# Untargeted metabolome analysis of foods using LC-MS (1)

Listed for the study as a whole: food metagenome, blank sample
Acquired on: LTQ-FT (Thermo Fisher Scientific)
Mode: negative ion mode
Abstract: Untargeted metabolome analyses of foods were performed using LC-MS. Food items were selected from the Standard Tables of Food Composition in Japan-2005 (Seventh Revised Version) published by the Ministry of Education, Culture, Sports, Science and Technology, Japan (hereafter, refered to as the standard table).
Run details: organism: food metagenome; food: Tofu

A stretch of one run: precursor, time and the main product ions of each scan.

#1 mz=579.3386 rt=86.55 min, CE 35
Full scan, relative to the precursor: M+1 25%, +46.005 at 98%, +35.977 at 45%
341.1426   999
323.1730   302
255.2425   190
342.2427   129
297.1880   45
324.1990   33
544.2697   32
484.4519   28
178.8973   27
256.3137   27
417.1382   12
269.2958   12

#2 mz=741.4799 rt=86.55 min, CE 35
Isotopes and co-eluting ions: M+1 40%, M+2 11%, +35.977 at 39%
695.1666   999
723.3578   616
410.0746   304
713.6690   292
329.2612   291
494.1379   276
656.7640   273
695.7751   252
379.1635   224
696.7183   216
282.0433   181
705.7462   177
444.1373   177
677.3290   171
211.2554   156
645.1466   142
698.5901   131
609.0557   130
309.1408   125
261.1527   122
595.0938   106
405.3862   101
705.0298   101
718.6487   91
649.2244   90
585.4307   81
674.3828   81
703.1039   76
512.8427   71
515.1264   70
447.4357   66
281.3193   61
731.9427   61
343.3566   56
621.8150   56
429.8669   56

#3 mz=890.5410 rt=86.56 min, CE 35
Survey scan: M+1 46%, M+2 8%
830.4649   999
759.5112   287
844.4158   219
854.5146   59
852.6921   39
727.4654   29
641.5147   24
882.8500   21
593.3782   18
828.8572   16
544.2341   16
312.2002   14
645.7101   13
718.4464   11

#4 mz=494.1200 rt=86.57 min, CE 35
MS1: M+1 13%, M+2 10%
456.2438   999
458.1972   741
457.2461   220
455.2491   134
475.5016   36
476.2954   26
479.3043   24
485.7675   14
256.8226   12

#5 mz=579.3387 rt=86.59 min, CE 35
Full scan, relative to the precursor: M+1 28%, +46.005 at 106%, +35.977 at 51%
341.1217   999
323.1107   282
255.2229   265
342.2252   116
256.2214   56
269.2102   46
324.1974   38
179.0405   34
297.2435   20
536.3110   11

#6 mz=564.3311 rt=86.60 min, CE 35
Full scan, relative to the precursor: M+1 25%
504.4059   999
528.0604   38
468.3592   32
546.0391   19
518.4312   16
545.2889   12
279.1176   11
501.2861   10

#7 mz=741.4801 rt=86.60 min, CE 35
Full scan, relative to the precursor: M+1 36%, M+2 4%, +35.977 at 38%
695.2912   999
645.4980   445
705.3658   440
311.3238   319
309.2473   318
621.4662   251
694.3345   225
723.8127   216
651.8497   173
603.3340   172
401.3195   153
235.0491   129
410.9284   124
721.1828   124
407.3723   118
709.4432   114
277.0935   103
665.0466   101
509.4828   98
253.3088   77
429.1183   65
459.8337   49
383.3690   49
279.1376   39

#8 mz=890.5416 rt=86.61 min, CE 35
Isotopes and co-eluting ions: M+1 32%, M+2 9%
830.6121   999
844.4148   343
759.4996   331
854.2694   57
785.4601   44
872.6767   40
852.6059   39
773.6813   38
441.1229   27
871.3500   27
826.0092   23
671.4019   21
601.4269   15
640.9956   12
871.9867   11

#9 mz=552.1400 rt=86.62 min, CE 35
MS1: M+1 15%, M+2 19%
456.2252   999
221.7602   779
516.1486   461
455.1830   348
219.9526   274
534.1941   152
203.9074   121
515.2759   120
454.3130   118
514.3276   99
203.2555   59
537.2417   59
507.2133   46
475.3499   42
354.8168   39
533.3006   37
491.0712   36
498.2776   36
201.8588   27
506.3035   27
281.0739   26
529.2334   26
508.2062   26
523.6149   25
245.9659   23
439.5081   22
331.8536   22
495.3068   19
337.1140   19
339.0207   18
302.1489   18
463.3232   17
281.9142   17
465.2743   17
406.2595   16
423.2914   15

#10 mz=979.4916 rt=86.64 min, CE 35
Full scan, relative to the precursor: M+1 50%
891.2003   999
849.3689   207
933.2031   182
960.6023   58
753.2393   28
949.8948   24
831.1998   24
962.8989   23
961.4919   13
646.7552   13
711.7355   13
883.2801   13
895.2213   12
750.5873   12

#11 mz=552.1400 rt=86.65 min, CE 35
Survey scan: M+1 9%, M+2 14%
456.3496   999
221.8930   852
455.4000   320
219.8093   276
516.1972   273
203.8531   244
221.0395   126
454.4430   107
514.3224   94
533.6886   68
515.1643   64
534.3551   59
201.7933   57
506.0732   47
472.0533   44
281.0699   39
314.2718   29
205.0170   29
242.9207   27
494.3769   24
479.8932   23
168.9437   19
510.3820   18
537.0611   15
358.1056   15
520.5021   13
167.8319   12
449.4865   12
329.4086   12
487.9377   12
366.2045   11
460.2992   11
295.2870   11
466.9078   11
532.1904   10
280.0237   10

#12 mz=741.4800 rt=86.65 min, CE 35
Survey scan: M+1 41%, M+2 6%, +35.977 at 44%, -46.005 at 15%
695.1218   999
723.5496   685
603.5476   286
405.1988   269
410.1570   236
537.4129   205
673.2757   194
704.9144   193
667.8595   156
501.0155   146
333.6544   141
269.1585   130
697.3464   129
585.5543   128
724.6647   114
527.4214   92
281.2210   86
722.9258   71
415.3593   71
695.7245   65
223.1442   56

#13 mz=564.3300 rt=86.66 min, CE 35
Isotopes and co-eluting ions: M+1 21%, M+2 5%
504.4355   999
528.0732   89
546.2160   55
518.3234   45
503.8203   42
468.1371   41
219.7957   30
201.8917   29
547.1733   15
459.2372   14
510.2903   14
531.4645   12
480.0737   11
526.0590   11

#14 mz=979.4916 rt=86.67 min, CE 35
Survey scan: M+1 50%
892.3392   999
934.3481   446
891.2922   363
850.3179   209
932.9952   70
849.2446   68
502.0664   59
904.5873   39
872.7988   30
919.7943   29
754.5576   23
906.3354   19
728.8098   16
851.4023   15

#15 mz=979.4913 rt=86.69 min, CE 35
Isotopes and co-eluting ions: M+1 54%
891.2812   999
849.4576   180
933.2008   176
891.8893   55
711.5168   35
941.5452   25
830.6155   25
942.7707   22
633.5161   16
753.3055   15
831.4269   13
872.7715   13
693.9862   13
943.6503   11
921.7186   11
693.2115   10

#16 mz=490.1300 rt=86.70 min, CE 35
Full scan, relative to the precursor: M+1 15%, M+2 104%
454.3036   999
455.2579   27
452.3184   21
472.2490   15

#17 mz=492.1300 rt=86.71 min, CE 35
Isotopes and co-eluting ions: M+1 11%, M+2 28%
456.2518   999
454.2309   519
455.2547   212
457.2126   24
473.4127   14
469.0782   11

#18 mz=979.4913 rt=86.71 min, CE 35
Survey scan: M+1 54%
892.4167   999
891.4929   719
934.2336   287
850.2668   229
933.2969   94
961.9999   63
712.4327   49
808.6694   42
849.4400   41
650.3214   39
771.2567   34
848.6348   30
884.0246   21
901.4872   19
399.2441   18
711.4035   17
754.4703   15
651.7275   14
893.6010   14
585.5550   13
832.0889   13

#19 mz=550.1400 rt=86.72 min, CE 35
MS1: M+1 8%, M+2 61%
454.2812   999
219.8889   724
514.2750   425
201.8204   143
532.2079   116
513.5690   101
531.1723   52
512.0531   52
503.5461   41
506.3058   41
504.2488   31
382.0122   30
452.2689   28
505.3327   24
439.3535   22
170.1975   22
445.3182   20
364.1863   20
478.2253   19
530.2139   18
535.3234   17
418.2977   16
479.7003   16
521.1943   14
228.9310   13
493.9293   12
517.5406   12
342.1015   11
476.3291   11
202.9076   10
495.3135   10
464.4615   10

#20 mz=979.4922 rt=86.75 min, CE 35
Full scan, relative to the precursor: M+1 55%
891.3675   999
933.3118   208
849.3568   169
890.7435   104
932.4584   30
962.0137   22
667.3476   15
830.5443   12
941.7737   11
831.3308   11

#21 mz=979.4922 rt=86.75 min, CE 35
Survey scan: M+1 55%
892.2915   999
891.2793   670
850.2988   177
933.7270   120
932.8704   115
934.4127   114
849.4299   69
831.1940   30
912.0648   28
922.7805   26
941.5532   22
832.2958   18
890.1321   16
711.7878   11
790.8277   11
874.3204   10

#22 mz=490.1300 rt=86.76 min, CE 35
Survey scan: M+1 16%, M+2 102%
454.2233   999
455.1308   18
452.2017   11

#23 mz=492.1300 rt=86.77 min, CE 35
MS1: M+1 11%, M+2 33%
456.2159   999
454.2159   410
455.3363   340
457.2593   26
474.0583   26
475.4195   25
445.4219   19
434.4792   17

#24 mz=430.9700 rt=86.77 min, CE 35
281.0994   999
395.1201   502
168.9168   437
412.2847   404
413.4612   265
231.2303   217
394.2100   182
385.7374   181
338.9995   174
342.4069   136
386.9641   131
284.2964   121
269.3296   111
371.2159   110
333.3144   110
341.2988   96
415.1414   82
291.1201   78
368.2589   73
271.1685   70
263.0846   69
344.2287   69
345.3457   66
402.1618   64
267.9810   64
404.2881   60
182.8058   59
282.1555   59
393.3020   59
249.1552   58
318.0617   51
244.7904   40
145.0532   40
312.8092   33
312.1652   29
356.4416   29

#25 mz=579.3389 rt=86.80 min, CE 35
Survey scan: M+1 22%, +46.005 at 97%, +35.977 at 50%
341.1810   999
255.2645   305
323.1041   264
541.0042   58
297.0994   52
542.5797   47
533.0702   46
357.1393   44
561.6979   28
269.3378   26
519.2493   24
215.1175   22
493.1536   21
515.1456   21
473.8032   20
504.7335   19
179.1195   18
506.2482   18
425.2188   16
535.2031   16
479.3259   15
267.7097   15
446.7814   15
527.8149   14
339.2555   14
543.5081   13
493.8701   12
381.1796   11
351.0504   11
558.9865   10
326.1914   10

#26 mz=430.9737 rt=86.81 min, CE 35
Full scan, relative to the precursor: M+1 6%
280.9186   999
168.9452   631
413.2798   377
340.1724   138
282.1053   136
230.9634   107
369.8405   101
395.0962   90
384.3759   90
268.1681   87
394.2678   80
341.3895   78
312.0560   74
323.0323   71
392.2960   67
413.9087   63
383.3628   58
412.3320   52
343.3869   51
393.2243   47
264.3304   46
325.2369   43
425.0596   43
411.0843   41
287.0701   40
229.2898   40
232.9058   40
363.1667   39
357.1602   35
269.1695   29
415.2325   28
360.3377   27
173.1624   23
140.8410   22
180.1561   19
395.8067   19

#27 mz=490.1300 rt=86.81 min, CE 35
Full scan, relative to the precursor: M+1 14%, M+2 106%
454.2126   999
452.4234   25
471.4586   20
455.0399   13
444.2188   12

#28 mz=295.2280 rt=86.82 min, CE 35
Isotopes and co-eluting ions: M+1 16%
195.1865   999
179.0870   503
251.3089   442
171.1282   340
183.0091   210
112.9684   121
181.1274   105
233.1950   84
267.2396   60
278.7387   57
257.9565   53
260.1755   51
211.0437   42
199.2519   39
196.9475   37
207.1770   32
275.2789   29
169.2179   28
97.1116   24
125.0025   22
177.0439   20
164.9410   15
225.1647   14
209.2607   12
127.1422   10

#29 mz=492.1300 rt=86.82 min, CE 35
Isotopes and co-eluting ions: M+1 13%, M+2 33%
456.3226   999
454.1890   533
455.3094   336
474.3710   24
473.2827   24
457.2518   24
475.4924   21

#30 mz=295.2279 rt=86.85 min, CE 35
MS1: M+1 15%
277.2434   999
195.0717   520
179.1504   289
251.2508   157
183.1744   89
171.0625   65
181.1241   59
113.0866   54
260.0588   24
197.1752   24
169.1578   19
267.3250   18
125.0196   12
279.1836   12
223.2492   12
227.2238   10

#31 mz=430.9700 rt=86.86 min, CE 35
168.9377   999
281.0124   684
413.3666   305
231.0209   288
395.1320   158
371.2386   119
326.1967   111
411.2262   90
340.8988   83
361.3258   68
401.4511   55
394.1960   55
218.8785   54
415.4062   52
412.2531   50
196.9685   46
342.1597   42
339.8564   39
233.0499   38
268.2669   36
187.9977   35
297.2773   35
370.2538   31
338.3009   31
261.1707   29
397.1159   27
317.0784   27
201.8521   25
387.3183   25
379.4256   25
392.9687   25
386.1624   24
276.9227   23
286.1186   21
344.6686   21
269.0801   18

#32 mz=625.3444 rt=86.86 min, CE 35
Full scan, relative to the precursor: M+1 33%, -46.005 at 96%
579.3434   999
581.9320   76
589.5003   70
607.4973   69
439.3539   61
327.2751   44
492.7554   41
563.2993   41
552.3481   37
445.3842   36
556.8598   27
467.3777   27
587.2582   27
461.3619   25
417.4188   22
294.1838   21
561.2910   21
590.2969   19
421.1150   15
501.1917   14
511.2371   12
555.6599   12
343.0554   11
341.2814   10

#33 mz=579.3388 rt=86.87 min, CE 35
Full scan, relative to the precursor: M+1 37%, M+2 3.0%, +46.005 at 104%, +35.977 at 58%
341.1278   999
255.3083   326
323.0173   276
543.4494   87
482.9925   71
509.2615   50
561.7413   47
279.2087   46
536.3050   45
535.3579   41
387.3727   36
351.4336   33
523.2756   33
509.9037   32
560.8472   31
450.7952   31
179.0099   29
493.0405   28
341.7752   28
431.3445   28
268.9984   26
541.5204   24
393.2952   21
465.2432   19
547.6391   19
531.1047   17
325.0793   15
519.4921   15
357.4178   15
202.9153   15
525.3488   14
318.2662   14
446.9462   14
219.0060   13
477.2390   12
231.9573   11

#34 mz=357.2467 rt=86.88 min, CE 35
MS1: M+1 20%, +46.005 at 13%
339.2987   999
341.3211   179
323.3795   78
271.3119   58
297.2530   58
285.1830   54
201.1701   52
263.1633   40
185.0622   39
311.1364   34
313.1605   33
299.2979   31
321.1785   29
199.2523   28
283.3487   26
255.1772   25
243.1919   25
171.0735   25
338.2256   24
229.2574   21
340.0497   21
173.0227   20
257.0149   18
187.0580   17
315.2859   17
321.9530   16
273.3212   15
293.0662   15
329.8326   15
259.2915   13
269.0952   13
275.9417   12
213.1279   12
295.2931   11

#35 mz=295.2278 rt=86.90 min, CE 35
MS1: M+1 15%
277.2423   999
195.1081   538
179.1686   288
251.2507   156
181.1158   73
171.1435   44
183.1978   36
113.0664   34
259.9233   15
197.2191   15
169.1553   14
233.2892   13
267.2436   12

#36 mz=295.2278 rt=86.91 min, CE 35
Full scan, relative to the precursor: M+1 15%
277.2440   999
195.1507   683
278.2391   544
179.1195   515
196.2281   210
251.2217   201
183.1206   136
181.1266   106
180.1422   90
113.0652   78
252.3196   78
169.1943   37
197.2191   31
171.0599   31
260.0071   30
182.0399   23
267.2670   20
211.2587   18
257.9400   16
124.9975   16
184.1752   15
259.2495   12
177.0981   11
223.1731   11
163.2054   11
96.9916   10

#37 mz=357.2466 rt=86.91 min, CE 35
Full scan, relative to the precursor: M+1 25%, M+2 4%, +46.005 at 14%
339.2284   999
341.2895   127
323.3711   117
215.1202   53
257.0833   39
313.1423   36
321.2470   33
297.2307   33
315.1745   33
285.3246   29
201.2246   26
243.1681   23
311.2751   19
229.2615   18
283.1510   17
271.3300   17
255.1322   17
322.1838   14
199.1233   14
287.3505   14
245.1436   13
295.2475   13
217.0163   12
238.8168   12

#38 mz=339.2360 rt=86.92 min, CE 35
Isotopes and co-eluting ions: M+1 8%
321.2711   999
323.2614   321
183.0754   232
271.1498   36
295.1962   35
225.0881   29
294.1298   26
184.0632   26
277.1281   23
170.0032   20
282.9987   19
156.1225   19
324.7341   18
311.3204   18
185.1471   17
204.9690   14
245.2640   14
303.1041   14
275.2599   12
300.9566   12
297.1656   12
282.2959   11
302.0135   11
239.2778   10

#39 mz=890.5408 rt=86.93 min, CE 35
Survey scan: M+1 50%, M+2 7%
831.4610   999
845.5942   308
760.5259   226
830.7613   155
619.6783   65
844.9356   65
649.4604   61
849.4211   58
759.3932   50
790.0153   47
873.1368   40
786.4083   37
327.2390   30
529.2522   29
605.6076   27
551.3589   26
781.7729   23
659.2363   23
603.4015   20
855.4852   19
583.6266   17
505.1170   17
765.4539   17
853.7146   16
854.7310   16
556.4116   13
641.3555   11
741.8557   11
818.2941   11

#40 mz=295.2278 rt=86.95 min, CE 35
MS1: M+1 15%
277.2342   999
195.0997   596
179.1056   469
278.2792   405
251.2515   195
196.1973   134
181.0956   94
180.1905   83
113.1033   80
183.1290   44
169.0647   33
171.0650   32
182.1174   26
233.2043   25
125.0452   13
114.0664   13
223.2475   12
97.0574   11
177.1259   10
